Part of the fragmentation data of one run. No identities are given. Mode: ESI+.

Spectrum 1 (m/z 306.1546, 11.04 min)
strong (>30%): 85.029 306.155
medium (5-30%): 57.034 60.081 145.050 229.071
weak (<5%): 53.039 69.070 79.909 84.080 99.044 103.039 111.116 112.121 144.101

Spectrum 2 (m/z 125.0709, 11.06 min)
strong (>30%): 96.068 97.076 125.071
medium (5-30%): 81.045 95.060
weak (<5%): 55.042 56.050 68.050 84.044

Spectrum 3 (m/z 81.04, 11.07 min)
strong (>30%): 53.998 54.034

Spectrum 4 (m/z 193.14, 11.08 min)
strong (>30%): 59.049 63.007
medium (5-30%): 152.057
weak (<5%): 57.034 61.011 72.893 79.054 97.065 109.983 110.060 112.106 117.091 152.071 153.042 173.189

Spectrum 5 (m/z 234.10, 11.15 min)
strong (>30%): 62.929 187.883 210.899
medium (5-30%): 55.018 144.993 169.871 198.077
weak (<5%): 70.029 112.074 170.082 192.888 197.879 216.086 217.108

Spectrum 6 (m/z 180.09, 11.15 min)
strong (>30%): 56.965 180.089
medium (5-30%): 97.992 105.034 116.002 138.066
weak (<5%): 56.050 74.975 94.040 134.012 156.076

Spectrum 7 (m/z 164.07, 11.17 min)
strong (>30%): 100.024 118.035 119.016 147.048
medium (5-30%): 61.011 73.011 91.021 123.041
weak (<5%): 52.956 58.066 59.049 60.081 62.990 82.014 87.033 87.044 100.075 105.044 118.086 137.027 141.050 164.072

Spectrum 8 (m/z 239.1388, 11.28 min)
strong (>30%): 84.081 110.060 239.137
medium (5-30%): 56.050 130.086 148.039 193.135
weak (<5%): 56.013 67.054 93.953 97.952

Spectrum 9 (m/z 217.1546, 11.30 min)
strong (>30%): 84.081 130.087 217.153
medium (5-30%): 56.050
weak (<5%): 55.054 67.054 69.070 70.065 72.081 97.065 111.044 111.116 154.123 173.082

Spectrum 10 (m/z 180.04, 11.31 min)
strong (>30%): 56.965
medium (5-30%): 97.991 105.034 116.002 138.066
weak (<5%): 53.039 56.050 74.975 94.040 134.013 139.018 147.850 162.077

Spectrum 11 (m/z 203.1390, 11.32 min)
strong (>30%): 84.080 98.096 203.138
medium (5-30%): 56.050 67.054 70.065 130.087 143.117 161.128
weak (<5%): 85.064 115.122 116.107 126.090

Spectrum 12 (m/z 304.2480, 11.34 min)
strong (>30%): 69.070 111.116
medium (5-30%): 53.003 55.055 199.169
weak (<5%): 71.049 83.085 84.081

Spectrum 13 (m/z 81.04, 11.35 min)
strong (>30%): 54.034
medium (5-30%): 53.998
weak (<5%): 75.063

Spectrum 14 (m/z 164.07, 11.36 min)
strong (>30%): 100.024 118.035 119.017
medium (5-30%): 123.041 147.048
weak (<5%): 73.011 82.013 141.051 146.067 164.072

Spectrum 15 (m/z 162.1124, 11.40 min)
strong (>30%): 87.044 162.112
medium (5-30%): 60.081 85.029 98.060 103.039 126.092
weak (<5%): 57.034 58.066 69.034 70.051 70.065 76.076 102.055 102.091 103.059 113.987 119.867 141.144

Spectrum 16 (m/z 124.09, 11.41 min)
strong (>30%): 83.060 124.087
medium (5-30%): 56.050
weak (<5%): 64.927 65.037

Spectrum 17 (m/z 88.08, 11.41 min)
strong (>30%): 70.065 71.061
medium (5-30%): 57.045
weak (<5%): 74.073

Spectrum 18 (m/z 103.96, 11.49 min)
strong (>30%): 58.065
medium (5-30%): 57.034 62.982 86.060

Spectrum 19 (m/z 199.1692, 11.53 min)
strong (>30%): 69.070 111.117
medium (5-30%): 53.002 55.054
weak (<5%): 53.997 57.070 67.054 74.096 83.085 122.150 181.071

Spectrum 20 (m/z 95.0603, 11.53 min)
strong (>30%): 53.998 54.034 95.060
medium (5-30%): 68.050
weak (<5%): 54.923

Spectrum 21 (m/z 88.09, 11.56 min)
strong (>30%): 70.065 71.061 88.087
medium (5-30%): 57.045
weak (<5%): 60.081

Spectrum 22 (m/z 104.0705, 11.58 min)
strong (>30%): 58.066
medium (5-30%): 57.034 86.060 104.070

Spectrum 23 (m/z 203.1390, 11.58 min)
strong (>30%): 84.081 98.096 203.138
medium (5-30%): 67.054 70.065 112.112 128.953 129.138 130.087 143.117 161.128
weak (<5%): 56.049 58.065 72.080 100.075 126.092 144.101 162.077 167.117 172.097 186.113

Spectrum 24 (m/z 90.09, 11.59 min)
strong (>30%): 72.081 90.091
medium (5-30%): 70.065
weak (<5%): 57.057

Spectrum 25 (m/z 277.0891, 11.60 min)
strong (>30%): 130.108 277.090
medium (5-30%): 212.096 247.141
weak (<5%): 60.056 111.116 114.066 121.966 123.964 131.112 144.981 170.093 199.169 207.159 210.900 213.099 229.117 231.143 234.077 258.110 261.145 273.109

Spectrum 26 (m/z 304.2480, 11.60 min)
strong (>30%): 69.070 111.116
medium (5-30%): 53.002 55.054 199.169
weak (<5%): 71.049 83.085 125.071 171.077 172.080

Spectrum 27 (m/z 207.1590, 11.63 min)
strong (>30%): 57.070 89.060
medium (5-30%): 55.054 83.085 101.096 124.087 133.086 151.096 165.113
weak (<5%): 50.951 50.981 59.049 68.019 83.061 107.070 131.099

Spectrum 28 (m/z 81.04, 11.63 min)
strong (>30%): 54.034
medium (5-30%): 53.998

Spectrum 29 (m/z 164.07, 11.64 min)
strong (>30%): 100.024 118.035
medium (5-30%): 123.041 141.051
weak (<5%): 56.050 82.013 118.086 151.041

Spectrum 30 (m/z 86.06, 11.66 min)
strong (>30%): 57.034 86.060
medium (5-30%): 69.070

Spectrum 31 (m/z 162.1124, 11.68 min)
strong (>30%): 67.055 85.064 116.107 162.112
medium (5-30%): 57.070 71.049 98.096
weak (<5%): 53.003 57.034 65.039 70.065 95.050 116.070 131.070

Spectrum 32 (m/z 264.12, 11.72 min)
strong (>30%): 90.055 132.077 264.120
weak (<5%): 58.907 84.080

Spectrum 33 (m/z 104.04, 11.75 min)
strong (>30%): 57.034 86.060
medium (5-30%): 91.120

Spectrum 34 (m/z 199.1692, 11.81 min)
strong (>30%): 69.070 111.116
medium (5-30%): 53.002 55.054
weak (<5%): 71.049 74.096 83.086

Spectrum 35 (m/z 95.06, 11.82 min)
strong (>30%): 53.998 54.034 95.060
medium (5-30%): 68.050
weak (<5%): 64.898

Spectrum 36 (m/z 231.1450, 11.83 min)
strong (>30%): 84.081 231.147
medium (5-30%): 56.050 67.054 109.076 126.102 127.086 129.102 130.086 144.113 214.120
weak (<5%): 60.045 60.056 69.070 82.065 84.044 85.064 86.096 126.092 130.050 148.060 172.109

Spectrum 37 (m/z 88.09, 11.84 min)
strong (>30%): 71.061 88.087
medium (5-30%): 70.065
weak (<5%): 56.037 57.045

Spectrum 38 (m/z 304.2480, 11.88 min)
strong (>30%): 69.070 111.116
medium (5-30%): 55.054 199.169
weak (<5%): 53.002 71.049 83.085

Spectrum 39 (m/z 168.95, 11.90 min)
strong (>30%): 128.953
medium (5-30%): 62.982 100.076 123.055
weak (<5%): 51.009 54.034 95.061 97.116 99.912 125.071 131.119

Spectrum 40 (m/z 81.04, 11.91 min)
strong (>30%): 53.998 54.034

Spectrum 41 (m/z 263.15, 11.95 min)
strong (>30%): 90.055 132.077
weak (<5%): 62.982 142.969

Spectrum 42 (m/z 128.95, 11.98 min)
strong (>30%): 83.060
medium (5-30%): 56.050
weak (<5%): 62.982 84.081 128.953

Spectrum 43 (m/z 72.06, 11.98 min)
strong (>30%): 55.055 57.057
medium (5-30%): 51.384 57.652 60.452

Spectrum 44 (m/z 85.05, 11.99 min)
strong (>30%): 68.024 85.051

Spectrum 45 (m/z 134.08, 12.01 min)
strong (>30%): 92.059 134.082
medium (5-30%): 91.058
weak (<5%): 87.055 88.018 90.055 91.053 114.066 116.071 117.055

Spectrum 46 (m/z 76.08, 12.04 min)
strong (>30%): 58.066 59.073
weak (<5%): 52.445 59.710 64.364 64.718

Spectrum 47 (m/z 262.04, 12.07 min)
strong (>30%): 90.055 132.077
medium (5-30%): 193.998
weak (<5%): 57.079 62.021 62.929 104.145 114.066 164.916 212.008

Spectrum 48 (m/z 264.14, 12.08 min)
strong (>30%): 90.055 132.077 133.081
medium (5-30%): 91.058
weak (<5%): 87.055

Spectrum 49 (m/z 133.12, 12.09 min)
strong (>30%): 90.055 91.058
medium (5-30%): 88.058
weak (<5%): 115.069

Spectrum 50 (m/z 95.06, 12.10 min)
strong (>30%): 53.998 54.034 95.060
weak (<5%): 68.050 69.891 78.011 90.965

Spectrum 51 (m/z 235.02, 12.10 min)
strong (>30%): 62.929 193.998
medium (5-30%): 114.066 122.962 128.953 212.008 217.014
weak (<5%): 58.984 82.866 123.982 151.977 187.883

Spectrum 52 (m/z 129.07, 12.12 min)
strong (>30%): 83.060
medium (5-30%): 56.050

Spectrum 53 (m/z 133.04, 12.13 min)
strong (>30%): 90.055 91.058
medium (5-30%): 88.059
weak (<5%): 61.080 87.056 115.071

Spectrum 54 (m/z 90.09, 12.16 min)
strong (>30%): 72.081 90.091
medium (5-30%): 70.066
weak (<5%): 75.093

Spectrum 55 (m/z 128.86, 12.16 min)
strong (>30%): 83.060
medium (5-30%): 56.050

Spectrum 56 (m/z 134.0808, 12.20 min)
strong (>30%): 92.059 134.082
medium (5-30%): 91.058
weak (<5%): 87.055 89.060

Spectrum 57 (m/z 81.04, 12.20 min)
strong (>30%): 54.034
medium (5-30%): 53.998

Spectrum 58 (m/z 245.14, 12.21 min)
strong (>30%): 90.055 132.077
medium (5-30%): 70.065
weak (<5%): 161.897

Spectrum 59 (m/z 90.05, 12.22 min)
strong (>30%): 72.081
weak (<5%): 75.012 86.957

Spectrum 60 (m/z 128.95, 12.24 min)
strong (>30%): 83.060
medium (5-30%): 56.050

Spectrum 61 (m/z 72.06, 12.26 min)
strong (>30%): 55.055 57.057
medium (5-30%): 51.288 63.872

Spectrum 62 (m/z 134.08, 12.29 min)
strong (>30%): 92.059 134.082
medium (5-30%): 91.058
weak (<5%): 89.060 116.070

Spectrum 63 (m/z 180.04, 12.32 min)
strong (>30%): 56.965
medium (5-30%): 97.991 105.034 116.002
weak (<5%): 53.039 74.975 83.973 134.013 139.018 154.116

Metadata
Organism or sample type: Homo sapiens
Acquired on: Q Exactive
Method: pHILIC, Q Exactive, positive mode MS/MS
Smoking: NonSmoker
Material: urine
Extract: chloroform/methanol/water (1:3:1)
Clinical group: resistant hypertension patients
Title: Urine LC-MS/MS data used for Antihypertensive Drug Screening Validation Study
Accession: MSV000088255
